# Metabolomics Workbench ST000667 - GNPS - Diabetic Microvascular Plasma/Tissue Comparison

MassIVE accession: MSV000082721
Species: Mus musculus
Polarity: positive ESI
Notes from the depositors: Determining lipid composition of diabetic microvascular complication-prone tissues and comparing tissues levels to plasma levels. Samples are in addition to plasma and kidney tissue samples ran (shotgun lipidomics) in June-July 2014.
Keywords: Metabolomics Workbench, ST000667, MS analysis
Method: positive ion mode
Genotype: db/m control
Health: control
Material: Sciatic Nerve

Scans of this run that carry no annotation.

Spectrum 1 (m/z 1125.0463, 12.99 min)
	(573.488 2)
	(601.514 17)
	(825.759 21)
	(827.779 19)
	(853.790 2)
	(1108.023 5)
	(1121.434 1)
	(1125.045 100)

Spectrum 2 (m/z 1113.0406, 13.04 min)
	(575.498 1)
	(589.519 1)
	(603.531 16)
	(813.764 35)
	(815.782 1)
	(827.779 1)
	(841.795 1)
	(1096.016 2)
	(1113.044 100)

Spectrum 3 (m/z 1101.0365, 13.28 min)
	(577.515 17)
	(605.548 1)
	(799.752 2)
	(801.765 20)
	(827.781 21)
	(829.792 1)
	(906.752 1)
	(1084.024 1)
	(1101.044 100)

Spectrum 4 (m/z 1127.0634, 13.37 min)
	(575.500 2)
	(603.531 18)
	(825.763 1)
	(827.779 38)
	(829.794 1)
	(853.798 1)
	(855.812 2)
	(1110.034 3)
	(1127.061 100)

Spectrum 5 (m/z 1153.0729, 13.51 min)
	(601.516 13)
	(629.546 1)
	(825.763 1)
	(853.797 17)
	(855.811 14)
	(985.749 1)
	(1057.758 1)
	(1075.767 1)
	(1087.801 1)
	(1117.848 1)
	(1135.854 1)
	(1136.048 4)
	(1153.075 100)

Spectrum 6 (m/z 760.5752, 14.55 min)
	(184.073 18)
	(281.051 1)
	(341.022 1)
	(355.070 2)
	(371.097 1)
	(415.034 1)
	(429.091 1)
	(445.111 1)
	(505.107 1)
	(760.581 100)

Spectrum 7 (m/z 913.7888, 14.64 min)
	(59.063 5)
	(195.034 1)
	(719.423 3)
	(719.541 3)
	(826.521 1)
	(826.578 5)
	(853.549 6)
	(913.794 100)

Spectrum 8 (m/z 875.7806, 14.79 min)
	(575.502 11)
	(576.502 24)
	(577.517 8)
	(578.520 12)
	(601.519 7)
	(602.521 16)
	(603.537 3)
	(604.538 7)
	(689.638 5)
	(690.644 63)
	(858.762 3)
	(875.785 100)

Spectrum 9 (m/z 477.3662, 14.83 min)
	(59.063 27)
	(105.029 21)
	(128.954 19)
	(144.985 16)
	(186.993 18)
	(187.033 16)
	(195.036 33)
	(217.018 33)
	(223.025 15)
	(226.989 100)
	(239.002 13)
	(268.999 38)
	(269.035 92)
	(313.026 43)
	(315.008 15)
	(345.092 14)
	(390.994 65)
	(398.925 14)
	(416.956 26)
	(417.051 56)
	(417.081 13)
	(433.046 32)

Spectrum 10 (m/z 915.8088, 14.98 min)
	(59.062 7)
	(253.093 5)
	(721.473 2)
	(721.497 11)
	(775.505 2)
	(857.515 1)
	(915.803 100)

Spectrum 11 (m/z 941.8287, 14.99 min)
	(59.063 8)
	(747.503 3)
	(747.571 5)
	(854.552 5)
	(856.511 2)
	(879.521 2)
	(881.582 6)
	(897.488 2)
	(941.821 100)

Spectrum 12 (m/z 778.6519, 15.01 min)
	(193.015 2)
	(209.010 3)
	(221.048 12)
	(237.043 7)
	(239.059 3)
	(389.307 3)
	(461.291 4)
	(473.327 16)
	(479.305 3)
	(489.320 5)
	(491.341 16)
	(507.333 2)
	(713.561 3)
	(718.323 2)
	(725.607 4)
	(731.605 2)
	(743.617 100)
	(760.628 2)
	(761.633 22)
	(778.653 70)

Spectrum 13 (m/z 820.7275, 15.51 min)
	(221.047 2)
	(239.000 2)
	(433.035 2)
	(491.331 4)
	(521.456 5)
	(523.474 5)
	(547.470 18)
	(549.484 27)
	(563.504 2)
	(575.498 14)
	(603.533 2)
	(635.580 11)
	(735.450 1)
	(743.607 4)
	(743.621 2)
	(743.634 4)
	(761.634 2)
	(762.574 5)
	(762.605 6)
	(785.659 3)
	(803.666 13)
	(820.734 100)

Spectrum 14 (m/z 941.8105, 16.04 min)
	(59.063 7)
	(715.768 2)
	(747.477 1)
	(747.502 3)
	(747.549 1)
	(747.577 3)
	(755.860 1)
	(769.445 2)
	(801.755 1)
	(854.558 2)
	(856.493 3)
	(856.523 1)
	(879.451 1)
	(879.612 2)
	(881.419 3)
	(881.474 1)
	(881.497 1)
	(881.579 9)
	(881.613 2)
	(897.531 4)
	(938.822 3)
	(941.821 100)

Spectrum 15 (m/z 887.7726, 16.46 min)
	(59.064 2)
	(245.232 6)
	(852.605 8)
	(887.776 100)

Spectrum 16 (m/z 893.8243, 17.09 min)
	(59.063 9)
	(195.029 1)
	(323.099 3)
	(324.091 2)
	(339.091 2)
	(575.372 5)
	(576.378 3)
	(789.626 2)
	(811.590 2)
	(816.640 4)
	(818.634 3)
	(828.655 31)
	(833.504 3)
	(833.881 1)
	(846.671 19)
	(857.516 2)
	(858.706 31)
	(876.713 18)
	(876.752 1)
	(893.825 100)

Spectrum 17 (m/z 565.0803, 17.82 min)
	(116.968 3)
	(195.036 27)
	(268.949 3)
	(310.996 6)
	(329.006 15)
	(353.043 3)
	(371.053 100)
	(565.080 8)

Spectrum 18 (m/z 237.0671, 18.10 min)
	(88.938 6)
	(98.977 19)
	(114.953 4)
	(116.969 100)
	(134.979 9)
	(152.990 3)
	(158.997 10)
	(159.034 4)
	(177.009 2)
	(195.036 80)

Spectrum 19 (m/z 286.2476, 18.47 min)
	(59.064 100)
	(81.070 2)
	(116.962 2)
	(165.004 2)
	(184.999 3)
	(251.198 16)
	(254.108 2)
	(269.173 2)
	(269.213 15)
	(269.248 8)
	(286.248 33)

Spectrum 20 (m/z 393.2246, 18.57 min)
	(59.062 8)
	(71.088 4)
	(149.023 100)
	(167.039 3)
	(195.038 18)
	(214.954 10)
	(216.949 27)
	(226.985 8)
	(256.960 4)
	(256.966 10)
	(271.941 22)
	(272.944 28)
	(289.005 9)
	(290.872 9)
	(290.960 9)
	(332.941 24)
	(332.962 14)
	(333.021 5)
	(374.935 42)
	(374.970 5)
	(376.258 85)
	(393.220 86)

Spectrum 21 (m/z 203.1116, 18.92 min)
	(61.932 3)
	(82.999 68)
	(98.975 2)
	(101.009 100)
	(102.955 3)
	(111.005 3)
	(119.021 18)
	(128.953 4)
	(143.020 22)
	(143.055 47)
	(151.078 2)
	(161.028 9)
	(161.067 23)
	(161.096 7)
	(161.968 9)
	(173.106 6)
	(185.046 3)
	(203.111 13)
